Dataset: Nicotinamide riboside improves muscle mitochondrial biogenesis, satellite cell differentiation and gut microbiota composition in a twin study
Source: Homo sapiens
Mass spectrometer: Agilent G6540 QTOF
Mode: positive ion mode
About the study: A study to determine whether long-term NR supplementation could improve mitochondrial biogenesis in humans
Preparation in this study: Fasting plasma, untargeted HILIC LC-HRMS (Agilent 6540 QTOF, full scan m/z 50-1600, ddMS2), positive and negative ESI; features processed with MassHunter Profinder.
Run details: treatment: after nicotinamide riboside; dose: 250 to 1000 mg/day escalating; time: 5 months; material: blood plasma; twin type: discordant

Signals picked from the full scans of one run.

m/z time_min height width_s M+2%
240.182 10.67 5.7e2 7 -
165.112 10.68 9.1e2 21 -
143.117 10.68 4.7e2 7 -
322.283 10.68 4.6e2 9 -
366.373 10.68 4.3e2 4 -
182.137 10.68 4.3e2 13 -
694.497 10.68 4.2e2 5 -
289.292 10.68 3.9e2 7 -
708.510 10.69 1.9e3 5 -
196.126 10.69 9.2e2 7 -
209.101 10.69 4.8e2 4 -
147.056 10.69 4.8e2 4 -
582.591 10.69 4.3e2 4 -
214.181 10.69 4.1e2 5 -
707.494 10.70 6.1e2 7 -
138.053 10.70 4.3e2 6 -
199.141 10.70 4.2e2 6 -
754.619 10.70 4.0e2 2 -
312.239 10.70 4.0e2 11 -
218.981 10.71 4.0e2 4 -
593.597 10.72 7.0e2 8 -
172.957 10.72 6.4e2 6 -
780.634 10.72 5.4e2 6 -
522.594 10.72 5.2e2 5 -
236.148 10.72 3.9e2 6 -
428.339 10.73 6.4e2 18 -
199.129 10.73 3.9e2 5 -
239.149 10.74 1.3e3 7 -
226.161 10.74 8.2e2 10 -
239.080 10.74 7.3e2 12 -
179.126 10.74 6.8e2 6 -
712.607 10.74 5.2e2 4 -
605.386 10.75 6.9e2 6 -
550.628 10.77 4.8e2 9 -
527.431 10.80 5.4e2 13 -
227.174 10.81 4.1e2 3 -
243.287 10.81 4.0e2 7 -
340.350 10.82 6.8e2 5 -
469.388 10.82 6.3e2 6 -
334.309 10.82 4.9e2 4 -
281.194 10.82 4.4e2 7 -
754.689 10.83 3.7e2 3 -
822.759 10.85 4.5e2 6 -
251.151 10.85 4.1e2 4 -
222.111 10.85 3.8e2 9 -
700.627 10.86 6.6e2 7 -
683.599 10.86 5.6e2 8 -
213.150 10.86 4.6e2 7 -
571.463 10.87 5.5e2 5 -
469.396 10.87 4.4e2 2 -
768.705 10.87 4.2e2 5 -
422.347 10.87 3.9e2 10 -
135.055 10.88 4.2e2 10 -
498.400 10.88 3.9e2 7 -
794.723 10.88 3.9e2 9 -
820.735 10.89 6.5e2 6 -
902.810 10.89 6.0e2 5 -
836.767 10.89 5.3e2 9 -
708.508 10.89 4.2e2 12 -
848.771 10.89 4.0e2 7 81
838.778 10.89 4.0e2 6 -
325.202 10.89 3.8e2 7 -
701.633 10.89 3.8e2 6 -
394.168 10.90 4.9e2 9 -
218.078 10.91 5.2e2 6 -
796.736 10.91 5.2e2 10 -
147.056 10.91 4.4e2 9 -
572.459 10.91 3.9e2 8 -
822.750 10.92 3.8e2 8 -
615.488 10.93 7.1e2 9 -
124.039 10.93 4.9e2 4 -
429.342 10.93 4.4e2 12 -
876.800 10.93 4.3e2 8 -
824.767 10.94 5.9e2 4 -
297.242 10.94 4.9e2 6 -
746.564 10.94 4.1e2 7 -
227.172 10.95 8.1e2 10 -
123.055 10.96 6.4e2 9 -
392.288 10.98 6.5e2 6 -
394.163 10.98 5.0e2 8 -
172.133 10.98 4.3e2 13 -
277.199 10.99 8.2e2 18 -
279.159 10.99 5.6e2 9 -
300.206 10.99 4.3e2 2 -
255.206 10.99 4.2e2 7 -
322.281 11.00 5.1e2 12 -
122.054 11.01 1.3e3 10 -
358.094 11.01 7.3e2 13 -
111.055 11.02 7.2e2 20 -
676.679 11.02 5.2e2 42 -
746.559 11.03 4.5e2 15 -
665.460 11.04 5.4e2 6 -
484.408 11.04 5.0e2 7 -
172.097 11.04 4.4e2 9 -
125.071 11.04 4.1e2 6 -
605.388 11.05 1.7e3 21 -
425.365 11.05 8.3e2 10 -
149.023 11.05 5.2e2 31 -
132.103 11.05 4.9e2 10 -
629.503 11.05 4.6e2 12 -
